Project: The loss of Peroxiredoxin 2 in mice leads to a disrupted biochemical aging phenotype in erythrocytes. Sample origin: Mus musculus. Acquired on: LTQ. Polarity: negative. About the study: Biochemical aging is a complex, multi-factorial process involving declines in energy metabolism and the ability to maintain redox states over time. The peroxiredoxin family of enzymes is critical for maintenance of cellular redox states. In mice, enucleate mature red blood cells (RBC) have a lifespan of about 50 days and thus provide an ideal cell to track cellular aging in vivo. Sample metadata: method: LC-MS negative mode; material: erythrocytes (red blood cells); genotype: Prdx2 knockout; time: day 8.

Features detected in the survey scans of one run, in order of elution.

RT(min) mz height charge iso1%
5.46 794.6 5.3e3 - -
5.46 793.4 5.3e3 - -
5.47 212.1 8.2e3 - -
5.47 263.2 6.1e3 - -
5.47 845.5 6.0e3 - -
5.47 871.2 5.4e3 - -
5.47 740.5 4.7e3 - -
5.47 668.3 4.3e3 - -
5.48 382.3 1.3e4 - -
5.48 470.3 1.3e4 - -
5.48 847.5 1.2e4 - -
5.48 309.2 1.2e4 - -
5.48 859.5 1.1e4 - -
5.48 572.2 1.0e4 - -
5.48 860.3 1.0e4 - -
5.48 374.7 1.0e4 - -
5.48 721.6 9.5e3 - -
5.48 772.8 8.9e3 - -
5.48 508.8 8.7e3 - -
5.48 745.6 8.0e3 - -
5.48 884.5 8.0e3 - -
5.48 485.1 7.9e3 - -
5.48 427.6 7.8e3 - -
5.48 693.6 7.2e3 - -
5.48 521.5 7.2e3 - -
5.48 678.6 6.3e3 - -
5.48 220.3 5.7e3 - -
5.48 815.9 4.7e3 - -
5.48 768.5 3.8e3 - -
5.48 609.8 3.7e3 - -
5.48 216.3 1.2e4 - -
5.48 155.2 1.2e4 - -
5.48 538.4 1.1e4 - -
5.48 507.4 1.0e4 - -
5.48 550.5 9.8e3 - -
5.48 514.3 9.4e3 - -
5.48 574.4 8.1e3 - -
5.48 407.7 7.8e3 - -
5.48 467.4 6.9e3 - -
5.48 238.3 6.8e3 - -
5.48 672.5 5.5e3 - -
5.48 666.7 5.2e3 - -
5.48 264.3 4.9e3 - -
5.49 584.0 1.4e4 - -
5.49 601.2 1.4e4 - -
5.49 695.4 7.4e3 - -
5.49 691.1 6.7e3 - -
5.49 701.3 6.2e3 - -
5.49 226.5 6.2e3 - -
5.49 641.8 5.7e3 - -
5.49 744.6 5.5e3 - -
5.49 463.3 5.3e3 - -
5.49 558.4 5.2e3 - -
5.50 793.7 1.1e4 - -
5.50 177.2 7.6e3 - -
5.50 591.6 5.0e3 - -
5.50 653.2 3.6e3 - -
5.50 420.5 1.4e4 - -
5.50 660.6 1.2e4 1 65
5.50 385.4 9.4e3 - -
5.50 375.3 9.4e3 - -
5.50 477.4 8.8e3 - -
5.50 377.5 7.2e3 - -
5.50 100.2 5.7e3 - -
5.50 465.7 4.7e3 - -
5.50 723.7 4.3e3 - -
5.50 575.4 4.1e3 - -
5.50 776.5 4.1e3 - -
5.50 708.5 2.8e3 - -
5.51 356.4 1.3e4 - -
5.51 383.4 1.1e4 - -
5.51 585.3 7.6e3 - -
5.51 902.7 4.6e3 - -
5.51 546.2 3.8e3 - -
5.51 629.2 3.7e3 - -
5.51 545.4 3.3e3 - -
5.52 419.5 1.2e4 - -
5.52 537.1 1.0e4 - -
5.52 494.7 9.7e3 - -
5.52 858.1 9.1e3 - -
5.52 662.9 8.6e3 - -
5.52 489.3 8.6e3 - -
5.52 458.4 7.0e3 - -
5.52 176.2 6.9e3 - -
5.52 495.4 6.8e3 - -
5.52 674.3 5.8e3 - -
5.52 677.0 5.6e3 - -
5.52 483.6 5.6e3 - -
5.52 408.3 5.5e3 - -
5.52 615.3 5.1e3 - -
5.52 564.6 5.1e3 - -
5.52 869.8 5.0e3 - -
5.52 827.6 4.4e3 - -
5.52 515.3 4.2e3 - -
5.52 326.6 1.4e4 - -
5.52 792.6 1.2e4 - -
5.52 244.2 1.2e4 - -
5.52 550.8 9.5e3 - -
5.52 144.2 9.3e3 - -
5.52 292.6 7.9e3 - -
5.52 174.1 7.5e3 - -
5.52 885.5 7.5e3 - -
5.52 622.5 6.8e3 - -
5.52 595.4 6.3e3 - -
5.52 887.1 5.8e3 - -
5.52 604.2 5.5e3 - -
5.52 710.5 5.4e3 - -
5.52 616.5 4.8e3 - -
5.52 362.3 3.3e3 - -
5.53 423.6 1.3e4 - -
5.53 245.2 1.2e4 - -
5.53 599.0 1.0e4 - -
5.53 412.8 7.1e3 - -
5.53 901.7 7.0e3 - -
5.53 689.7 6.8e3 - -
5.53 675.9 4.5e3 - -
5.53 438.7 3.8e3 - -
5.53 779.0 2.5e3 - -
5.53 182.2 1.1e4 - -
5.53 463.8 8.6e3 - -
5.53 619.8 8.4e3 - -
5.53 817.9 7.6e3 - -
5.53 464.5 7.4e3 - -
5.53 641.4 6.9e3 - -
5.53 116.2 6.8e3 - -
5.53 642.7 6.3e3 - -
5.53 118.1 4.7e3 - -
5.53 589.3 3.1e3 - -
5.54 348.4 1.4e4 - -
5.54 518.5 1.1e4 - -
5.54 506.4 1.0e4 - -
5.54 462.4 9.7e3 - -
5.54 762.6 9.4e3 - -
5.54 210.2 8.2e3 - -
5.54 272.3 8.0e3 - -
5.54 706.6 5.7e3 - -
5.54 108.0 5.0e3 - -
5.54 537.2 4.1e3 - -
5.54 607.8 3.1e3 - -
5.55 426.9 1.2e4 - -
5.55 400.2 1.1e4 - -
5.55 260.1 9.7e3 - -
5.55 477.7 7.5e3 - -
5.55 877.9 6.3e3 - -
5.55 608.5 5.8e3 - -
5.55 624.9 5.2e3 - -
5.55 681.8 4.6e3 - -
5.55 262.3 3.9e3 - -
5.55 858.8 3.8e3 - -
5.55 167.2 1.3e4 - -
5.55 401.2 1.3e4 - -
5.55 505.5 8.4e3 - -
5.55 455.6 7.6e3 - -
5.55 828.6 6.0e3 - -
5.55 821.9 6.0e3 - -
5.55 413.1 5.8e3 - -
5.55 236.3 4.5e3 - -
5.55 627.5 4.4e3 - -
5.56 859.5 9.2e3 - -
5.56 707.3 8.4e3 - -
5.56 742.6 7.9e3 - -
5.56 424.6 6.6e3 - -
5.56 902.5 6.2e3 - -
5.56 663.4 5.6e3 - -
5.56 471.4 5.4e3 - -
5.56 130.2 4.8e3 - -
5.57 567.6 1.3e4 - -
5.57 208.2 1.0e4 - -
5.57 209.2 9.7e3 - -
5.57 888.9 9.4e3 - -
5.57 479.4 8.0e3 - -
5.57 485.1 6.6e3 - -
5.57 258.3 6.0e3 - -
5.57 523.1 5.0e3 - -
5.57 387.3 4.4e3 - -
5.57 884.7 1.2e4 1 42
5.57 324.3 9.3e3 - -
5.57 418.9 7.6e3 - -
5.57 391.5 7.3e3 - -
5.57 609.0 7.1e3 - -
5.57 263.1 6.1e3 - -
5.57 618.0 5.3e3 - -
5.57 680.0 5.1e3 - -
5.57 174.2 4.7e3 - -
5.57 678.0 4.3e3 - -
5.57 604.8 4.2e3 - -
5.57 539.7 3.5e3 - -
5.58 662.6 1.3e4 - -
5.58 148.2 1.2e4 - -
5.58 593.7 6.8e3 - -
5.58 645.6 6.8e3 - -
5.58 870.3 6.3e3 - -
5.58 690.6 6.2e3 - -
5.58 452.5 5.3e3 - -
5.58 776.8 4.4e3 - -
5.58 493.3 8.0e3 - -
5.58 689.2 6.7e3 - -
5.58 385.2 5.9e3 - -
5.58 114.2 5.8e3 - -
5.59 538.6 1.1e4 - -
5.59 731.6 1.0e4 1 44
5.59 251.3 9.3e3 - -
5.59 794.5 8.4e3 - -
5.59 237.2 6.6e3 - -
5.59 574.6 5.9e3 - -
5.59 879.6 4.9e3 - -
5.59 697.4 4.6e3 - -
5.60 231.1 1.1e4 - -
5.60 377.2 1.1e4 - -
5.60 508.2 1.0e4 - -
5.60 375.3 9.6e3 - -
5.60 673.6 6.6e3 - -
5.60 680.5 6.2e3 - -
5.60 264.2 5.7e3 - -
5.61 767.7 1.3e4 - -
5.61 795.4 1.0e4 - -
5.61 456.4 1.0e4 - -
5.61 572.6 9.8e3 - -
5.61 596.3 9.2e3 - -
5.61 154.2 8.4e3 - -
5.61 465.3 6.8e3 - -
5.61 830.3 1.3e4 - -
5.61 427.3 1.3e4 - -
5.61 528.3 1.2e4 - -
5.61 504.4 1.1e4 - -
5.61 438.6 9.8e3 - -
5.61 193.2 9.8e3 - -
5.61 472.5 9.4e3 - -
5.61 369.3 8.8e3 - -
5.61 630.5 8.1e3 - -
5.61 555.6 7.7e3 - -
5.61 868.3 7.4e3 - -
5.61 613.0 6.9e3 - -
5.61 779.5 5.8e3 - -
5.61 503.3 5.7e3 - -
5.61 668.6 3.7e3 - -
5.61 238.4 3.2e3 - -
5.62 721.8 1.3e4 - -
5.62 443.4 1.2e4 - -
5.62 909.5 1.1e4 - -
5.62 720.6 1.1e4 - -
5.62 111.2 1.0e4 - -
5.62 99.2 9.9e3 - -
5.62 425.4 8.9e3 - -
5.62 142.4 7.4e3 - -
5.62 738.5 4.7e3 - -
5.63 763.8 1.3e4 - -
5.63 840.4 1.1e4 - -
5.63 743.6 1.1e4 - -
5.63 632.3 1.0e4 - -
5.63 218.1 8.0e3 - -
5.63 904.8 7.5e3 - -
5.63 128.2 6.5e3 - -
5.63 654.4 6.5e3 - -
5.63 490.3 6.3e3 - -
5.63 594.3 6.0e3 - -
5.63 337.4 6.0e3 - -
5.63 169.2 1.3e4 - -
5.63 470.3 1.2e4 - -
5.63 395.4 1.2e4 - -
5.63 408.2 1.2e4 - -
5.63 453.4 1.1e4 - -
5.63 665.5 1.1e4 - -
5.63 652.6 1.0e4 - -
5.63 507.2 1.0e4 - -
5.63 878.4 9.3e3 - -
5.63 598.7 6.7e3 - -
5.63 259.8 5.9e3 - -
5.63 592.6 5.6e3 - -
5.64 131.2 1.4e4 - -
5.64 162.2 1.4e4 - -
5.64 506.0 1.3e4 - -
5.64 399.1 1.2e4 - -
5.64 512.2 1.1e4 - -
5.64 519.6 1.1e4 - -
5.64 400.2 9.3e3 - -
5.64 414.7 8.4e3 - -
5.64 522.4 7.2e3 - -
5.64 628.6 7.1e3 - -
5.64 797.5 6.4e3 - -
5.64 768.7 6.0e3 - -
5.65 423.4 1.4e4 - -
5.65 410.4 1.3e4 - -
5.65 615.2 1.1e4 1 54
5.65 231.2 1.1e4 - -
5.65 448.4 9.3e3 - -
5.65 449.5 9.2e3 - -
5.65 690.1 6.9e3 - -
5.65 706.1 6.4e3 - -
5.65 571.2 5.8e3 - -
5.65 201.2 1.3e4 - -
5.65 773.7 1.2e4 - -
5.65 808.6 1.1e4 - -
5.65 421.7 1.1e4 - -
5.65 777.5 9.4e3 - -
5.65 139.2 7.4e3 - -
5.65 593.8 4.7e3 - -
5.65 382.5 4.6e3 - -
5.65 642.6 4.5e3 - -
5.65 262.3 3.9e3 - -
5.66 429.3 1.1e4 - -
5.66 804.3 1.1e4 - -
5.66 288.2 9.9e3 - -
5.66 196.1 6.9e3 - -
5.66 430.4 6.2e3 - -
5.66 872.6 5.6e3 - -
5.66 226.2 5.5e3 - -
5.66 358.0 5.2e3 - -
5.67 357.2 1.1e4 - -
5.67 881.7 8.8e3 - -
5.67 204.2 7.7e3 - -
5.67 440.5 6.7e3 - -
5.67 268.5 6.2e3 - -
5.67 780.6 5.4e3 - -
5.67 816.6 4.1e3 - -
5.67 240.2 3.6e3 - -
5.67 388.5 3.4e3 - -
5.67 458.4 2.9e3 - -
5.67 526.3 9.5e3 - -
5.67 460.7 9.3e3 - -
5.67 217.1 7.6e3 - -
5.67 370.6 7.1e3 - -
5.67 386.4 5.0e3 - -
5.67 864.4 3.8e3 - -
5.67 854.4 3.8e3 - -
5.67 919.1 2.6e3 - -
5.68 309.4 1.4e4 - -
5.68 222.3 1.1e4 - -
5.68 242.5 8.9e3 - -
5.68 676.7 6.7e3 - -
5.68 694.7 6.1e3 - -
5.68 903.8 4.7e3 - -
5.68 878.8 4.1e3 - -
5.68 858.7 9.2e3 - -
5.68 291.2 7.9e3 - -
5.68 869.9 6.7e3 - -
5.68 688.2 5.7e3 - -
5.68 108.1 4.9e3 - -
5.68 140.2 4.2e3 - -
5.69 746.5 1.2e4 - -
5.69 148.1 1.1e4 - -
5.69 369.1 9.8e3 - -
5.69 709.0 9.4e3 - -
5.69 341.3 9.0e3 - -
5.69 391.5 8.2e3 - -
5.69 610.5 7.6e3 - -
5.69 758.9 7.6e3 - -
5.69 142.3 6.9e3 - -
5.69 844.4 6.2e3 - -
5.69 384.4 5.6e3 - -
5.69 512.5 5.4e3 - -
5.69 554.4 4.6e3 - -
5.69 866.2 4.5e3 - -
5.69 436.5 4.2e3 - -
5.70 506.6 1.4e4 - -
5.70 282.3 1.4e4 - -
5.70 407.5 1.2e4 - -
5.70 464.4 1.2e4 - -
5.70 495.6 1.1e4 - -
5.70 582.6 6.8e3 - -
5.70 805.2 6.7e3 - -
5.70 292.3 4.7e3 - -
5.70 665.8 4.3e3 - -
5.70 472.1 4.1e3 - -
5.70 619.5 4.0e3 - -
5.70 608.2 3.2e3 - -
5.71 527.1 1.3e4 - -
5.71 843.1 1.3e4 - -
5.71 518.6 1.1e4 - -
5.71 793.5 8.5e3 - -
5.71 530.2 6.5e3 - -
5.71 666.4 6.1e3 - -
5.71 426.3 6.0e3 - -
5.71 595.7 5.3e3 - -
5.71 471.4 4.3e3 - -
5.71 482.9 1.1e4 - -
5.71 888.2 1.1e4 - -
5.71 427.3 4.4e3 - -
5.71 629.4 3.1e3 - -
5.72 837.5 1.3e4 - -
5.72 369.4 7.1e3 - -
5.72 579.6 7.0e3 - -
5.72 338.5 6.4e3 - -
5.72 494.2 6.2e3 - -
5.72 307.3 5.2e3 - -
5.72 733.7 5.0e3 - -
5.72 275.0 4.3e3 - -
5.72 891.2 2.5e3 - -
5.73 356.4 1.3e4 - -
5.73 806.0 1.3e4 - -
5.73 396.7 8.1e3 - -
5.73 476.8 7.5e3 - -
5.73 323.3 6.0e3 - -
5.73 516.1 5.7e3 - -
5.73 378.4 5.4e3 - -
5.73 603.4 4.7e3 - -
5.73 431.4 8.0e3 - -
5.73 826.4 7.1e3 - -
5.73 234.2 5.8e3 - -
5.73 456.6 4.6e3 - -
